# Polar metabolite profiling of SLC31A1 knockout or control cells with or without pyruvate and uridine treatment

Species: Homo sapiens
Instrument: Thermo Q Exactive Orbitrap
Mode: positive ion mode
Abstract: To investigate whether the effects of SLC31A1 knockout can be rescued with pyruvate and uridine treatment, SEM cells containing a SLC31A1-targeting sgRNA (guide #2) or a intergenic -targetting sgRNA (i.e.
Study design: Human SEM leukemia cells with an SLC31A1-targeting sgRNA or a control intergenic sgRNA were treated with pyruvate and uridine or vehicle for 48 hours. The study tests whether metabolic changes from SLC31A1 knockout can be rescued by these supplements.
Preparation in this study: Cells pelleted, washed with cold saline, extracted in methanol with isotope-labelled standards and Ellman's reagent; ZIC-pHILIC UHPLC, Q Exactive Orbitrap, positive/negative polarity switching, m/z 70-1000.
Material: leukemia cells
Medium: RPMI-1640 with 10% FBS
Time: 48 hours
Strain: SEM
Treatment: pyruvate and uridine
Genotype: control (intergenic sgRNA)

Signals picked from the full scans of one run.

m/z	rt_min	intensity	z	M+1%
329.047	8.98	7.7e4	-	-
428.138	9.00	2.6e5	-	-
848.124	9.00	2.1e5	-	-
507.125	9.00	1.6e5	-	-
321.079	9.00	1.0e5	-	-
225.039	9.00	9.4e4	-	-
320.107	9.00	9.1e4	-	-
147.084	9.03	3.5e5	-	-
73.790	9.03	2.3e5	-	-
130.059	9.03	2.0e5	-	-
410.072	9.03	1.8e5	-	-
686.090	9.03	1.1e5	-	-
391.017	9.03	9.7e4	-	-
172.133	9.03	8.9e4	-	-
75.031	9.03	8.7e4	-	-
279.158	9.03	6.9e4	-	-
200.068	9.03	6.7e4	-	-
539.172	9.05	1.8e5	-	-
147.066	9.05	1.7e5	-	-
416.086	9.05	1.1e5	-	-
124.063	9.05	1.1e5	-	-
789.123	9.05	1.0e5	-	-
269.106	9.05	8.8e4	-	-
205.191	9.05	8.3e4	-	-
447.072	9.05	7.1e4	-	-
130.009	9.08	4.1e5	-	-
74.023	9.08	4.0e5	-	-
88.039	9.08	4.0e5	-	-
123.055	9.08	3.6e5	-	-
245.076	9.08	3.5e5	-	-
543.167	9.08	3.2e5	-	-
155.042	9.08	2.6e5	-	-
147.122	9.08	2.3e5	-	-
457.129	9.08	2.0e5	-	-
281.061	9.08	1.8e5	-	-
309.092	9.08	1.1e5	-	-
192.070	9.08	1.0e5	-	-
190.118	9.08	9.4e4	-	-
431.056	9.08	8.1e4	-	-
73.028	9.08	6.9e4	-	-
144.982	9.10	2.7e5	-	-
265.111	9.10	2.3e5	-	-
492.114	9.10	1.9e5	-	-
346.112	9.10	1.2e5	-	-
299.071	9.10	8.8e4	-	-
134.058	9.13	3.4e5	-	-
133.056	9.13	2.9e5	-	-
157.061	9.13	2.7e5	-	-
155.045	9.13	1.7e5	-	-
364.097	9.13	1.1e5	-	-
231.061	9.13	1.1e5	-	-
133.020	9.13	1.0e5	-	-
254.087	9.13	1.0e5	-	-
414.123	9.15	1.3e5	-	-
429.059	9.15	1.1e5	-	-
308.097	9.15	9.5e4	-	-
449.068	9.15	9.1e4	-	-
171.029	9.15	8.2e4	-	-
331.064	9.15	7.5e4	-	-
407.127	9.15	5.7e4	-	-
241.082	9.15	5.5e4	-	-
229.081	9.18	4.0e5	-	-
301.052	9.18	3.0e5	-	-
190.071	9.18	2.9e5	-	-
340.086	9.18	2.8e5	-	-
293.084	9.18	2.4e5	-	-
369.052	9.18	2.0e5	-	-
133.069	9.18	2.0e5	-	-
569.143	9.18	2.0e5	-	-
200.055	9.18	1.9e5	-	-
267.097	9.18	1.3e5	-	-
346.063	9.18	1.3e5	-	-
450.104	9.18	9.3e4	-	-
396.111	9.18	8.0e4	-	-
190.050	9.18	7.8e4	-	-
409.096	9.18	7.8e4	-	-
252.071	9.18	7.7e4	-	-
272.087	9.18	7.0e4	-	-
348.091	9.18	6.3e4	-	-
120.044	9.18	6.2e4	-	-
377.117	9.18	6.1e4	-	-
301.066	9.18	5.2e4	-	-
144.065	9.20	3.5e5	-	-
238.092	9.20	3.1e5	-	-
164.055	9.20	2.4e5	-	-
339.102	9.20	2.3e5	-	-
316.063	9.20	2.1e5	-	-
473.118	9.20	1.8e5	-	-
363.051	9.20	1.7e5	-	-
127.039	9.20	1.4e5	-	-
333.064	9.20	1.2e5	-	-
345.041	9.20	1.2e5	-	-
434.096	9.20	1.1e5	-	-
185.056	9.20	1.0e5	-	-
253.091	9.20	8.8e4	-	-
359.107	9.20	8.3e4	-	-
386.117	9.20	8.3e4	-	-
275.106	9.20	7.9e4	-	-
277.074	9.20	6.8e4	-	-
395.128	9.20	6.3e4	-	-
290.098	9.23	3.5e5	-	-
449.089	9.23	1.4e5	-	-
221.003	9.23	1.3e5	-	-
329.047	9.23	1.2e5	-	-
401.069	9.23	1.1e5	-	-
128.071	9.23	8.5e4	-	-
449.103	9.23	7.7e4	-	-
209.044	9.23	7.6e4	-	-
246.060	9.23	7.2e4	-	-
486.144	9.23	7.2e4	-	-
451.106	9.23	6.8e4	-	-
213.160	9.23	5.7e4	-	-
180.086	9.25	3.7e5	-	-
323.107	9.25	2.6e5	-	-
407.080	9.25	1.6e5	-	-
373.074	9.25	9.2e4	-	-
151.096	9.25	9.0e4	-	-
315.079	9.25	8.9e4	-	-
263.123	9.25	8.5e4	-	-
361.084	9.25	5.2e4	-	-
361.182	9.28	3.8e5	-	-
364.123	9.28	3.7e5	1	22
358.123	9.28	1.9e5	-	-
412.040	9.28	1.1e5	-	-
305.086	9.28	1.1e5	-	-
556.147	9.28	9.4e4	-	-
389.070	9.28	8.1e4	-	-
90.091	9.30	1.4e5	-	-
190.082	9.30	1.2e5	-	-
232.093	9.30	8.2e4	-	-
100.076	9.30	7.8e4	-	-
177.159	9.30	7.0e4	-	-
160.133	9.30	6.1e4	-	-
358.096	9.30	5.9e4	-	-
101.060	9.33	1.4e5	-	-
184.181	9.33	1.3e5	-	-
144.138	9.33	1.0e5	-	-
365.069	9.33	8.1e4	-	-
244.165	9.33	6.4e4	-	-
252.107	9.35	3.3e5	-	-
110.057	9.35	3.3e5	-	-
410.127	9.35	2.1e5	-	-
85.028	9.35	1.6e5	-	-
494.149	9.35	1.3e5	-	-
528.155	9.35	1.3e5	-	-
143.154	9.35	1.2e5	-	-
80.049	9.35	1.0e5	-	-
480.133	9.35	9.9e4	-	-
507.112	9.35	9.4e4	-	-
107.065	9.35	9.2e4	-	-
100.087	9.35	9.2e4	-	-
371.040	9.35	8.5e4	-	-
75.031	9.35	8.0e4	-	-
216.086	9.35	7.4e4	-	-
470.112	9.35	7.2e4	-	-
351.042	9.35	7.2e4	-	-
194.084	9.35	7.2e4	-	-
177.090	9.35	6.9e4	-	-
572.143	9.35	6.2e4	-	-
172.116	9.35	5.8e4	-	-
176.092	9.35	5.0e4	-	-
295.112	9.37	2.4e5	-	-
172.060	9.37	2.2e5	-	-
144.077	9.37	1.4e5	-	-
89.055	9.37	1.3e5	-	-
554.131	9.37	1.3e5	-	-
583.159	9.37	1.1e5	-	-
182.165	9.37	9.7e4	-	-
88.112	9.37	9.6e4	-	-
338.118	9.37	9.3e4	-	-
140.126	9.37	7.8e4	-	-
384.113	9.37	6.9e4	-	-
212.212	9.37	6.8e4	-	-
245.113	9.37	6.3e4	-	-
537.041	9.40	3.1e5	-	-
238.045	9.40	1.9e5	-	-
317.082	9.40	1.6e5	-	-
153.071	9.40	1.4e5	-	-
227.102	9.40	1.0e5	-	-
150.076	9.40	9.1e4	-	-
359.059	9.40	7.8e4	-	-
107.053	9.40	7.6e4	-	-
158.165	9.40	7.3e4	-	-
530.171	9.40	6.5e4	-	-
146.081	9.40	6.5e4	-	-
148.107	9.42	3.4e5	-	-
146.165	9.42	2.0e5	-	-
475.047	9.42	2.0e5	-	-
436.107	9.42	1.5e5	-	-
148.048	9.42	1.1e5	-	-
226.038	9.42	9.9e4	-	-
148.039	9.42	9.4e4	-	-
98.983	9.45	3.1e5	-	-
148.014	9.45	2.3e5	-	-
455.121	9.45	1.7e5	-	-
198.052	9.45	1.6e5	-	-
421.108	9.45	1.5e5	-	-
162.055	9.45	1.0e5	-	-
516.151	9.47	2.5e5	-	-
538.135	9.47	1.3e5	-	-
